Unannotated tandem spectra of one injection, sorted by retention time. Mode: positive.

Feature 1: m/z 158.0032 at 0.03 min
strong (>30%): 158.003
medium (5-30%): 106.992 125.003 97.008 125.840 154.164 74.083 119.920 135.828
weak (<5%): 68.063 91.937

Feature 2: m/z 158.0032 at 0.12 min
strong (>30%): 158.003
medium (5-30%): 106.992 125.003 97.008 78.997 71.017 87.010 128.166 134.951
weak (<5%): 95.914 143.916 67.954

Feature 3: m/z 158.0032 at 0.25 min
strong (>30%): 158.003
medium (5-30%): 106.992 125.003 97.007
weak (<5%): 134.039

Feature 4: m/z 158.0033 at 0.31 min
strong (>30%): 158.003
medium (5-30%): 106.992 97.008 125.003 142.991 106.095
weak (<5%): 125.968 87.045

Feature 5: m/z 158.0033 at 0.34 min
strong (>30%): 158.003
medium (5-30%): 106.992 125.003 78.997 81.032 125.831 70.978 119.972 132.836 62.037
weak (<5%): 61.091 128.853 136.909 139.159

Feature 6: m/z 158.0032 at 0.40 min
strong (>30%): 158.003
medium (5-30%): 106.992 125.003 97.008 93.072 78.997 70.919 85.022 58.946 125.833
weak (<5%): 76.004

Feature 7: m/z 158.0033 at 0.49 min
strong (>30%): 158.003
medium (5-30%): 106.992 97.008 125.003 70.055 76.105 110.887 104.871 111.953 51.063 70.896 131.024 131.027

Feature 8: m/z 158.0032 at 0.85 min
strong (>30%): 158.003
medium (5-30%): 125.003 106.992 97.008 64.885 155.187 146.133

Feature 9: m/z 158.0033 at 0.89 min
strong (>30%): 158.003
medium (5-30%): 106.992 125.002 78.997 97.007 125.838 130.008 103.027 61.026 93.073 121.024 132.861 94.050

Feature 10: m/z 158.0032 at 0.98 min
strong (>30%): 158.003
medium (5-30%): 106.992 125.003 97.008 125.836 130.007 85.863 98.892 139.961 111.036 60.028 76.907

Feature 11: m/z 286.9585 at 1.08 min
strong (>30%): 224.966 222.969 205.069
medium (5-30%): 284.067 286.959 160.977 186.993 125.000 205.154 162.974 195.087 188.989 258.788 204.984

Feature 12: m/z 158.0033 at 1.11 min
strong (>30%): 158.003
medium (5-30%): 106.992 130.007 125.003 117.992 109.044 111.953 128.110

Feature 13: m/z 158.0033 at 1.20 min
strong (>30%): 158.003
medium (5-30%): 106.992 125.003 78.997 97.008 73.049 122.943 72.910 68.936 93.096 93.068 53.022 73.932

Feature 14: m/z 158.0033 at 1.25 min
strong (>30%): 158.003
medium (5-30%): 106.992 97.008 125.003 108.967 118.985 154.941 139.004 126.945 109.086 64.970 113.048 81.939
weak (<5%): 104.938

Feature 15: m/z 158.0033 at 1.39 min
strong (>30%): 158.003
medium (5-30%): 106.992 125.002 97.008 84.914 70.016 51.922 156.040 143.168 103.955 69.966 91.063 137.894 108.929

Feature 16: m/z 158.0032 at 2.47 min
strong (>30%): 158.003
medium (5-30%): 106.992 97.008 78.997 125.003 62.970 104.127 53.078 149.844

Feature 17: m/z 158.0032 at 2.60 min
strong (>30%): 158.003
medium (5-30%): 106.992 97.008 125.002 56.964 123.959 51.006 92.938 64.088 108.114 90.876

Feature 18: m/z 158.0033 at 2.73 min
strong (>30%): 158.003
medium (5-30%): 106.992 125.003 125.851 89.124 149.174 78.997 151.125 135.974 128.061 115.882 53.901 143.911

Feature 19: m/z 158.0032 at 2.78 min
strong (>30%): 158.003
medium (5-30%): 106.992 97.008 125.002 78.997 60.071 143.812 130.940 147.027 105.998 118.111 50.004 125.855 90.925

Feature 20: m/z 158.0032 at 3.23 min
strong (>30%): 158.003
medium (5-30%): 106.992 97.008 125.003 55.048 125.845 102.978 90.083 50.908
weak (<5%): 60.917

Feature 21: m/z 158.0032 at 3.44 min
strong (>30%): 158.003
medium (5-30%): 106.992 97.008 125.847 118.922 102.031 156.105 113.881 83.988 104.925 104.043 132.153

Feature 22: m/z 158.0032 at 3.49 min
strong (>30%): 158.003
medium (5-30%): 106.992 125.003 97.007 64.060 125.842 154.114 81.015 150.039 154.962 106.904 99.956 57.903 60.932

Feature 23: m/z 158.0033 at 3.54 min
strong (>30%): 158.003
medium (5-30%): 106.992 97.008 125.002 78.997 84.914 101.135 117.127 83.903 96.939 64.900 118.159 134.161

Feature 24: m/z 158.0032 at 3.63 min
strong (>30%): 158.003
medium (5-30%): 106.992 125.002 97.008 78.997 120.024 113.097 90.991 78.952 121.089

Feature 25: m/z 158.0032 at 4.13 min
strong (>30%): 158.003
medium (5-30%): 106.992 97.008 135.088 146.058 100.859 99.945 96.865

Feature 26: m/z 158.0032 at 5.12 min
strong (>30%): 158.003
medium (5-30%): 106.992 125.003 125.829 68.886 130.848 64.040 59.918 68.908 83.073

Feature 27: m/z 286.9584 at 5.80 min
strong (>30%): 224.966 205.071 222.969
medium (5-30%): 284.067 160.977 125.000 186.993 286.959 258.739 195.088 205.157 165.902 204.987 162.974

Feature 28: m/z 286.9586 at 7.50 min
strong (>30%): 224.966 205.068 222.969
medium (5-30%): 284.067 258.965 160.977 186.992 125.000 286.958 205.154 274.215 258.727 241.230 195.086

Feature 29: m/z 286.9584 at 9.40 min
strong (>30%): 224.966 205.071 222.969
medium (5-30%): 284.066 160.977 125.000 186.992 286.958 249.868 258.731 274.231 172.963 226.809 214.780

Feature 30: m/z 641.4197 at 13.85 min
strong (>30%): 549.357 205.062 563.387
medium (5-30%): 391.283 641.419 284.066 581.393 389.330 329.746 545.376 205.052 617.003 274.221 389.372

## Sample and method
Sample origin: Chrysotila carterae
MS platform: LTQ Orbitrap
Material: microalgal culture extract
Extract: ethyl acetate
Strain: CCAP 961-1
Study: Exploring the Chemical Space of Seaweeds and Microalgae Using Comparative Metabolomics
